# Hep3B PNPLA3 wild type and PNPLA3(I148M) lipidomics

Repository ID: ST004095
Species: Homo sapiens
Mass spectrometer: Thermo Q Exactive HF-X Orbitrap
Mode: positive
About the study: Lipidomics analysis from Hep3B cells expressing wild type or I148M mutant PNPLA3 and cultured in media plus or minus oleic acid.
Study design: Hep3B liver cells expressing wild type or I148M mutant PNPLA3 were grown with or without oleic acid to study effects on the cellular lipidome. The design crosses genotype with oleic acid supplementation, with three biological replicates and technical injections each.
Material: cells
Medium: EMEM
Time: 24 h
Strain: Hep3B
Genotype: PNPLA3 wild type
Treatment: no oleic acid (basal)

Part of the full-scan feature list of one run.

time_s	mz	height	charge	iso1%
1240	923.7439	6.8e6	-	-
1240	1811.5986	6.1e6	1	123
1241	897.7315	6.1e6	-	-
1241	1573.3851	4.7e6	1	95
1241	1767.5423	4.7e6	-	-
1241	910.7970	4.6e6	-	-
1241	894.9360	4.3e6	-	-
1241	895.9264	3.0e6	-	-
1241	225.6997	2.6e6	-	-
1241	225.7060	2.2e6	-	-
1241	225.9566	1.8e6	-	-
1241	1785.5857	6.2e6	1	135
1241	452.3939	1.5e6	-	-
1242	1759.5706	5.6e6	1	114
1242	885.4558	5.0e6	-	-
1242	870.2497	4.2e6	-	-
1242	917.8278	3.9e6	-	-
1242	219.4529	2.7e6	-	-
1243	219.1958	5.0e6	-	-
1243	219.2024	3.7e6	-	-
1243	631.5646	3.3e6	-	-
1243	859.7728	3.1e6	-	-
1243	219.4469	2.7e6	-	-
1244	214.3891	6.0e6	-	-
1244	1715.5103	5.1e6	1	77
1244	302.7898	2.1e6	-	-
1245	212.9430	2.9e6	-	-
1245	212.9485	2.4e6	-	-
1246	844.5671	5.9e6	-	-
1246	859.1026	5.7e6	-	-
1246	212.6920	3.7e6	-	-
1246	871.7151	3.6e6	-	-
1246	606.5524	3.3e6	-	-
1246	212.6981	3.2e6	-	-
1247	1688.4891	6.0e6	1	108
1247	907.8171	4.2e6	-	-
1248	1662.4742	5.4e6	1	154
1248	817.8878	3.3e6	-	-
1248	274.2736	2.4e6	-	-
1248	206.1939	1.8e6	-	-
1249	845.6987	4.5e6	-	-
1249	881.8005	4.5e6	-	-
1249	601.5181	3.2e6	1	40
1249	629.5499	2.6e6	-	-
1250	915.8194	4.1e6	-	-
1250	1787.5995	3.7e6	-	-
1250	993.8662	1.2e6	-	-
1251	575.5027	6.0e6	1	41
1251	1697.5521	4.2e6	1	130
1251	1671.5387	3.5e6	1	109
1251	1741.5328	2.3e6	-	-
1251	666.6006	2.2e6	-	-
1251	958.8455	1.9e6	-	-
1251	924.7482	1.5e6	-	-
1252	1723.5699	5.4e6	1	154
1252	888.8005	5.2e6	1	75
1252	932.8247	3.9e6	1	56
1252	897.7306	3.7e6	1	55
1252	883.7620	2.4e6	-	-
1252	1813.6165	1.5e6	1	106
1252	540.4462	1.1e6	-	-
1252	701.6546	8.6e5	-	-
1253	1749.5830	3.4e6	1	167
1253	1729.5280	1.4e6	-	-
1254	1030.8794	1.3e6	-	-
1254	556.4416	1.1e6	-	-
1254	246.1010	1.0e6	-	-
1254	732.5499	9.8e5	-	-
1255	921.7868	7.0e6	1	78
1255	862.7847	6.9e6	1	76
1255	1363.2035	6.2e6	1	79
1255	843.7410	4.7e6	-	-
1255	665.6546	4.4e6	-	-
1255	933.7876	4.4e6	1	74
1255	1004.8640	4.0e6	1	100
1255	959.8009	3.5e6	-	-
1255	972.8563	2.2e6	-	-
1255	631.5642	1.4e6	-	-
1255	1816.6312	1.3e6	-	-
1255	949.7591	1.3e6	-	-
1255	512.4154	1.1e6	-	-
1255	1840.6376	9.4e5	-	-
1256	1789.6142	5.1e6	1	128
1256	944.8531	4.7e6	-	-
1256	1775.6002	3.5e6	1	121
1256	1801.6185	2.9e6	1	131
1256	1827.6303	2.1e6	1	113
1256	938.7637	1.4e6	-	-
1256	701.5830	1.2e6	-	-
1257	946.8401	7.2e6	1	64
1257	911.7453	7.2e6	1	63
1257	883.1012	3.9e6	-	-
1257	898.6318	3.8e6	-	-
1257	891.9012	2.5e6	-	-
1257	899.6478	2.3e6	-	-
1257	222.7000	1.6e6	-	-
1257	222.7062	1.1e6	-	-
1257	639.5809	9.2e5	-	-
1257	222.9512	9.1e5	-	-
1257	891.7165	3.5e6	-	-
1257	836.7687	3.0e6	-	-
1257	884.0933	2.6e6	-	-
1257	589.5189	2.3e6	-	-
1257	1768.5558	2.1e6	1	94
1257	614.4829	1.9e6	-	-
1257	686.6576	7.6e5	-	-
1258	978.8474	6.2e6	1	70
1258	718.6448	3.3e6	1	38
1258	1742.5358	2.7e6	1	121
1258	1590.4174	1.9e6	-	-
1258	1537.3840	1.5e6	-	-
1258	1569.3627	9.3e5	-	-
1258	1543.3450	7.1e5	-	-
1259	216.1960	1.4e6	-	-
1259	1051.9158	1.2e6	1	70
1259	726.6894	1.1e6	-	-
1259	216.4471	1.0e6	-	-
1259	663.6398	9.8e5	-	-
1259	452.3941	8.9e5	-	-
1260	716.6329	6.6e6	1	48
1260	1563.3992	3.3e6	1	105
1260	1716.5189	3.2e6	1	131
1260	729.6587	2.3e6	1	44
1260	967.8804	2.1e6	-	-
1260	873.2955	1.8e6	-	-
1260	858.4082	1.6e6	-	-
1260	216.2022	1.2e6	-	-
1260	1853.6453	9.7e5	-	-
1261	563.5029	6.0e6	1	42
1261	580.5377	2.5e6	-	-
1261	537.4875	2.1e6	-	-
1261	570.4572	2.0e6	-	-
1261	1690.5066	1.5e6	1	134
1261	1538.3898	1.3e6	1	52
1261	218.2112	1.0e6	-	-
1261	1077.9303	7.1e5	-	-
1261	659.5136	5.4e5	-	-
1262	1659.5375	3.9e6	1	114
1262	704.6297	1.4e6	-	-
1262	831.7294	1.3e6	-	-
1262	209.6927	7.1e5	-	-
1263	894.8093	5.7e6	1	61
1263	683.6075	4.3e6	-	-
1263	859.7149	4.3e6	1	59
1263	760.5824	1.1e6	-	-
1263	949.7607	8.3e5	-	-
1263	313.1431	8.2e5	-	-
1264	1032.8940	6.0e6	1	85
1264	985.8189	5.0e6	1	64
1264	724.6046	2.5e6	-	-
1264	1001.7924	1.6e6	1	81
1264	1036.8913	1.2e6	-	-
1264	630.6185	1.1e6	-	-
1264	702.5355	9.6e5	-	-
1264	391.2838	8.4e5	-	-
1264	947.8022	8.1e5	-	-
1264	1011.8319	8.1e5	-	-
1264	504.0402	7.1e5	-	-
1264	211.1326	6.3e5	-	-
1264	637.6233	6.2e5	-	-
1265	683.6567	1.8e6	-	-
1265	725.6870	1.7e6	-	-
1265	707.6043	1.3e6	-	-
1265	1012.8340	1.1e6	-	-
1265	628.4990	1.0e6	-	-
1265	271.1513	7.4e5	-	-
1265	968.8635	6.2e6	1	73
1265	959.8024	4.2e6	1	66
1265	994.8776	2.4e6	1	61
1265	975.7760	1.4e6	-	-
1265	664.4572	1.2e6	-	-
1265	721.5872	1.1e6	-	-
1266	951.7764	5.3e6	1	79
1266	666.6576	1.8e6	-	-
1267	972.8949	2.4e6	-	-
1267	971.8774	1.9e6	-	-
1267	1867.6639	1.9e6	-	-
1267	1629.4481	1.8e6	-	-
1267	1631.4564	1.5e6	-	-
1267	338.3413	1.1e6	-	-
1267	282.2788	1.1e6	-	-
1268	1823.6051	3.5e6	-	-
1268	1842.6511	2.7e6	-	-
1268	964.9088	1.5e6	-	-
1268	202.1801	1.3e6	-	-
1268	232.7140	1.1e6	-	-
1269	925.7625	7.3e6	1	61
1269	1796.5795	5.3e6	1	133
1269	946.8754	3.9e6	1	72
1269	214.3905	2.7e6	-	-
1270	912.8369	4.5e6	-	-
1270	896.9316	4.4e6	-	-
1270	897.9190	3.4e6	-	-
1270	226.2035	2.6e6	-	-
1270	226.2103	2.4e6	-	-
1270	658.5951	1.9e6	1	57
1270	226.4544	1.9e6	-	-
1270	526.4309	1.6e6	-	-
1270	226.4608	1.5e6	-	-
1271	700.6065	1.8e6	-	-
